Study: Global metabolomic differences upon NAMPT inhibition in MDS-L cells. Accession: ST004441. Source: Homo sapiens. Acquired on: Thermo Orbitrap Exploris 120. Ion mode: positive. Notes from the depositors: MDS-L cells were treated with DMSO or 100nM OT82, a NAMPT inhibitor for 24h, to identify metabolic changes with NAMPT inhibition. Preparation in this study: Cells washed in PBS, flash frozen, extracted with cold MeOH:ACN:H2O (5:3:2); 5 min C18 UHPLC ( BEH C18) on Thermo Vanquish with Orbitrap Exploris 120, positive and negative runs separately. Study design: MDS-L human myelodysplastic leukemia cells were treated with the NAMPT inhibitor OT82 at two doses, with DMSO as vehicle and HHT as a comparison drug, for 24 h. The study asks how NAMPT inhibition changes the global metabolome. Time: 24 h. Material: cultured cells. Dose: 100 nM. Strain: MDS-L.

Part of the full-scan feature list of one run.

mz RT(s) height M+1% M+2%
90.507 1 8.0e5 - -
98.014 3 9.1e5 - -
87.004 3 3.0e6 - -
90.507 3 6.6e5 - -
287.889 4 1.1e6 5 -
126.972 4 4.9e5 - -
89.507 4 2.6e7 - -
159.969 4 3.9e6 - -
90.009 4 1.8e6 - -
88.509 4 1.7e6 - -
118.528 4 1.6e6 - -
68.993 5 1.0e6 - -
112.528 5 9.9e5 - -
90.507 12 8.4e5 - -
68.993 12 5.2e5 - -
68.993 14 5.4e5 - -
79.018 15 6.2e5 - -
68.993 17 5.6e5 - -
99.014 20 1.5e6 - -
90.507 23 5.8e5 - -
90.507 27 5.8e5 - -
74.096 29 6.4e5 - -
99.014 30 1.5e6 - -
90.507 30 6.5e5 - -
205.438 34 1.2e6 28 -
307.653 34 6.2e5 19 -
99.014 34 2.9e6 - -
287.889 34 1.2e6 4 -
68.993 34 8.3e5 - -
90.507 34 7.3e5 - -
90.009 34 1.7e6 - -
99.013 34 1.0e6 - -
184.986 34 5.7e5 - -
151.035 35 1.3e6 5 15
128.019 35 6.4e5 11 13
82.537 35 9.7e6 1 -
73.532 35 2.3e6 - -
94.045 35 2.2e6 - -
83.038 35 1.1e6 - -
71.029 35 1.0e6 - -
83.536 36 1.4e6 - -
304.894 37 1.2e6 - -
440.869 37 6.9e5 8 12
272.944 37 6.2e5 13 16
372.882 37 6.1e5 - -
838.839 37 1.2e7 13 4
906.826 37 7.6e6 15 5
668.870 37 7.6e6 10 -
736.858 37 6.6e6 11 -
804.845 37 5.5e6 14 -
872.832 37 3.5e6 14 -
600.883 37 3.3e6 9 -
940.820 37 2.3e6 15 -
744.845 37 2.2e6 16 -
710.851 37 1.9e6 14 -
676.857 37 1.9e6 - -
771.353 37 1.7e6 126 -
812.832 37 1.7e6 20 -
669.372 37 1.6e6 47 -
737.359 37 1.5e6 50 -
839.340 37 1.2e6 134 -
635.378 37 1.1e6 16 -
873.334 37 1.1e6 12 -
914.813 37 1.1e6 25 -
880.819 37 1.1e6 21 -
907.328 37 8.0e5 145 -
601.384 37 5.8e5 50 -
779.340 37 5.0e5 87 -
711.353 37 4.9e5 56 -
226.951 38 1.1e8 3 1
430.914 38 2.9e7 7 2
362.926 38 2.6e7 6 2
158.964 38 2.5e7 2 1
634.876 38 2.1e7 9 3
702.864 38 2.1e7 11 3
498.901 38 2.1e7 8 3
566.889 38 1.9e7 10 3
770.851 38 1.6e7 14 3
146.165 38 1.1e7 8 -
294.939 38 9.2e6 5 -
203.223 38 5.0e6 11 -
446.888 38 2.7e6 7 6
378.900 38 2.4e6 6 -
974.814 38 2.2e6 - -
778.838 38 2.1e6 21 -
703.365 38 1.9e6 122 -
514.875 38 1.6e6 - -
846.826 38 1.6e6 18 -
805.347 38 1.6e6 11 -
718.838 38 1.4e6 19 -
650.850 38 1.3e6 9 -
642.863 38 1.3e6 11 -
582.863 38 1.3e6 - -
786.825 38 1.2e6 - -
854.813 38 9.3e5 - -
948.807 38 8.0e5 20 -
941.322 38 7.8e5 13 -
922.800 38 6.0e5 19 -
608.869 38 5.3e5 - -
745.346 38 5.1e5 69 -
813.333 38 4.8e5 70 -
90.977 38 3.6e7 1 -
242.925 38 6.9e6 3 7
546.869 38 4.1e6 - -
425.215 38 3.3e6 23 -
478.881 38 2.3e6 - -
310.913 38 1.2e6 - -
174.938 38 8.6e5 - -
106.951 38 5.2e5 - -
232.917 38 1.3e7 - -
300.905 38 1.1e7 - -
436.880 38 9.3e6 - -
322.887 38 9.1e6 - -
504.867 38 7.0e6 - -
254.899 38 6.6e6 - -
594.837 38 6.4e6 - -
368.892 38 5.2e6 - -
390.874 38 2.8e6 - -
352.876 38 2.3e6 - -
284.889 38 2.2e6 - -
278.923 38 9.3e5 - -
186.912 38 8.8e5 - -
352.898 39 7.0e6 - -
420.885 39 6.3e6 - -
488.873 39 4.1e6 - -
312.858 39 3.2e6 - -
556.860 39 2.9e6 - -
426.851 39 2.8e6 - -
624.848 39 2.2e6 - -
692.835 39 1.3e6 - -
358.864 39 1.2e6 - -
216.923 39 3.4e7 2 32
342.869 39 3.5e6 - -
400.827 39 3.2e6 - -
232.897 39 2.7e6 - -
290.876 39 2.3e6 - -
344.866 39 2.3e6 - -
244.871 39 1.9e6 - -
219.083 39 1.8e6 - -
284.910 39 1.8e6 - -
175.119 39 1.6e6 - -
614.300 39 1.1e6 18 -
234.894 39 9.5e5 - -
292.873 39 8.1e5 - -
348.835 39 7.5e5 - -
129.139 39 7.4e5 - -
215.223 39 6.7e5 - -
197.101 39 6.3e5 - -
246.868 39 5.9e5 - -
208.891 39 6.3e6 - -
392.796 39 3.6e6 - -
402.824 39 2.9e6 - -
274.881 39 2.9e6 - -
390.799 39 2.8e6 - -
334.837 39 2.8e6 - -
332.840 39 2.6e6 - -
280.092 39 1.9e6 - -
276.878 39 1.8e6 - -
302.829 39 1.8e6 - -
148.935 39 1.1e6 - -
406.793 39 1.0e6 - -
408.790 39 1.0e6 - -
304.826 39 1.0e6 - -
466.749 39 8.4e5 - -
158.165 39 8.2e5 - -
228.037 39 6.9e5 - -
464.752 39 6.5e5 - -
206.894 39 9.6e6 - -
264.853 39 4.1e6 - -
266.850 39 3.9e6 - -
206.055 39 3.8e6 5 -
382.767 39 3.7e6 - -
324.808 39 3.7e6 - -
322.811 39 2.8e6 - -
440.726 39 2.4e6 - -
384.764 39 2.2e6 - -
380.770 39 2.2e6 - -
442.723 39 2.0e6 - -
326.805 39 1.9e6 - -
498.684 39 1.6e6 - -
268.847 39 1.5e6 - -
500.681 39 1.4e6 - -
438.728 39 1.2e6 - -
222.868 39 1.2e6 - -
510.710 39 1.1e6 - -
210.888 39 1.1e6 - -
444.720 39 9.6e5 - -
224.865 39 7.9e5 - -
398.741 39 6.8e5 - -
386.761 39 6.8e5 - -
524.708 39 6.2e5 - -
340.782 39 5.7e5 - -
456.700 39 5.4e5 - -
614.602 39 5.4e5 - -
192.126 39 5.1e5 - -
458.697 39 4.9e5 - -
80.948 40 3.0e7 - -
82.945 40 1.1e7 - -
96.922 40 4.2e6 - -
98.919 40 1.2e6 - -
558.640 40 1.1e6 - -
556.643 40 9.0e5 - -
502.678 40 8.8e5 - -
616.599 40 8.4e5 - -
496.687 40 7.9e5 - -
560.637 40 6.8e5 - -
674.557 40 6.1e5 - -
618.596 40 5.1e5 - -
256.821 40 1.1e7 - -
222.889 40 9.4e6 - -
254.824 40 8.5e6 - -
314.779 40 6.8e6 - -
280.847 40 6.7e6 - -
258.818 40 5.7e6 - -
372.738 40 5.7e6 - -
432.694 40 4.8e6 - -
196.865 40 4.7e6 - -
430.697 40 4.5e6 - -
198.862 40 4.5e6 - -
282.844 40 4.5e6 - -
374.735 40 4.3e6 - -
316.776 40 4.2e6 - -
312.782 40 4.2e6 - -
138.907 40 3.8e6 - -
340.803 40 3.8e6 - -
398.762 40 3.6e6 - -
456.720 40 3.3e6 - -
490.653 40 3.0e6 - -
370.741 40 2.9e6 - -
488.656 40 2.8e6 - -
396.765 40 2.8e6 - -
140.904 40 2.7e6 - -
434.691 40 2.5e6 - -
514.679 40 2.3e6 - -
454.723 40 2.2e6 - -
428.700 40 2.1e6 - -
458.717 40 2.1e6 - -
492.650 40 2.0e6 - -
548.611 40 2.0e6 - -
376.732 40 1.9e6 - -
606.570 40 1.7e6 - -
400.759 40 1.7e6 - -
546.614 40 1.6e6 - -
388.712 40 1.6e6 - -
550.608 40 1.5e6 - -
272.795 40 1.4e6 - -
318.774 40 1.4e6 - -
574.635 40 1.4e6 - -
200.859 40 1.4e6 - -
448.668 40 1.4e6 - -
390.709 40 1.3e6 - -
296.821 40 1.3e6 - -
342.800 40 1.3e6 - -
604.573 40 1.2e6 - -
260.815 40 1.2e6 - -
446.671 40 1.1e6 - -
630.596 40 1.1e6 - -
270.798 40 1.1e6 - -
664.529 40 1.1e6 - -
330.753 40 1.0e6 - -
414.736 40 1.0e6 - -
506.627 40 1.0e6 - -
666.526 40 9.8e5 - -
486.658 40 9.7e5 - -
354.780 40 9.7e5 - -
434.738 40 9.5e5 - -
552.605 40 8.3e5 - -
494.647 40 7.8e5 - -
780.446 40 7.6e5 - -
530.653 40 7.6e5 - -
504.630 40 7.4e5 - -
436.688 40 7.4e5 - -
274.792 40 7.3e5 - -
784.440 40 7.3e5 - -
564.585 40 7.2e5 - -
662.531 40 7.2e5 - -
688.555 40 7.0e5 - -
386.715 40 6.8e5 - -
460.714 40 6.8e5 - -
332.751 40 6.8e5 - -
450.665 40 6.6e5 - -
508.624 40 6.4e5 - -
328.756 40 6.4e5 - -
570.641 40 6.3e5 - -
470.697 40 6.1e5 - -
532.650 40 6.1e5 - -
374.783 40 6.0e5 - -
722.487 40 5.8e5 - -
474.691 40 5.8e5 - -
724.484 40 5.7e5 - -
726.481 40 5.7e5 - -
544.617 40 5.7e5 - -
566.582 40 5.6e5 - -
392.706 40 5.6e5 - -
668.523 40 5.3e5 - -
624.541 40 5.2e5 - -
444.674 40 5.2e5 - -
416.733 40 5.0e5 - -
588.612 40 4.9e5 - -
184.073 40 6.9e6 - -
338.806 40 4.2e6 - -
224.886 40 3.0e6 - -
180.904 40 2.9e6 - -
516.676 40 1.8e6 - -
258.865 40 1.7e6 - -
572.638 40 1.5e6 - -
608.567 40 1.4e6 - -
238.863 40 1.3e6 - -
512.682 40 1.2e6 - -
260.862 40 1.1e6 - -
690.552 40 1.1e6 - -
632.593 40 1.0e6 - -
298.818 40 8.7e5 - -
782.443 40 8.7e5 - -
472.694 40 8.3e5 - -
356.777 40 8.0e5 - -
518.673 40 7.8e5 - -
576.632 40 7.8e5 - -
610.564 40 7.7e5 - -
634.591 40 7.4e5 - -
692.549 40 7.4e5 - -
376.780 40 7.4e5 - -
284.841 40 7.3e5 - -
316.824 40 6.5e5 - -
412.739 40 6.2e5 - -
318.821 40 6.0e5 - -
480.747 40 6.0e5 - -
622.544 40 5.9e5 - -
147.076 40 4.9e5 - -
436.735 40 4.9e5 - -
104.107 40 5.8e7 5 -
148.060 40 1.6e6 - -
203.053 40 1.2e6 - -
598.661 40 4.9e5 - -
74.060 41 5.2e6 - -
132.077 41 4.0e6 - -
162.112 41 1.0e6 - -
516.724 41 5.0e5 - -
576.679 41 4.8e5 - -
116.071 41 6.8e6 - -
518.721 41 5.4e5 - -
308.091 41 8.1e6 11 -
132.102 41 7.5e6 6 -
330.073 41 4.4e6 - -
204.123 41 3.3e6 - -
352.055 41 2.5e6 - -
118.086 41 1.9e6 - -
374.037 41 1.6e6 - -
192.159 41 1.3e6 - -
102.128 41 1.1e6 - -
101.003 41 1.1e6 - -
86.097 41 1.0e6 - -
170.081 41 1.0e6 - -
130.050 41 9.9e5 - -
166.086 41 8.4e5 - -
194.118 41 7.8e5 - -
307.083 41 7.6e5 - -
218.139 41 6.8e5 - -
472.014 41 6.6e5 - -
167.079 41 6.2e5 - -
164.930 42 3.1e7 - -
142.948 42 1.5e7 - -
342.848 42 3.8e6 - -
284.889 42 3.4e6 - -
320.866 42 2.6e6 - -
157.035 42 2.2e6 - -
217.105 42 2.0e6 11 -
261.131 42 1.6e6 10 -
400.806 42 1.6e6 - -
130.159 42 1.4e6 7 -
344.845 42 1.3e6 - -
173.078 42 1.1e6 - -
402.803 42 1.1e6 - -
322.863 42 9.8e5 - -
458.765 42 9.2e5 - -
460.762 42 8.2e5 - -
158.922 42 7.9e5 - -
358.821 42 6.5e5 - -
305.157 42 5.9e5 - -
482.744 42 5.5e5 - -
436.783 42 5.1e5 - -
364.829 42 5.0e5 - -
79.021 42 7.6e7 2 5
262.907 42 9.4e6 - -
382.866 42 2.7e6 - -
404.848 42 1.9e6 - -
278.881 42 9.0e5 - -
240.925 42 8.7e5 - -
462.807 42 8.3e5 - -
502.825 42 7.8e5 - -
520.765 42 5.1e5 - -
98.984 42 2.4e7 - -
74.096 42 7.0e5 - -
100.076 42 6.0e5 - -
330.073 48 8.6e5 12 -
308.091 48 3.0e6 10 4
157.035 49 8.2e5 4 8
291.907 49 4.9e5 - -
229.907 49 5.5e5 - -
172.956 50 1.8e6 4 34
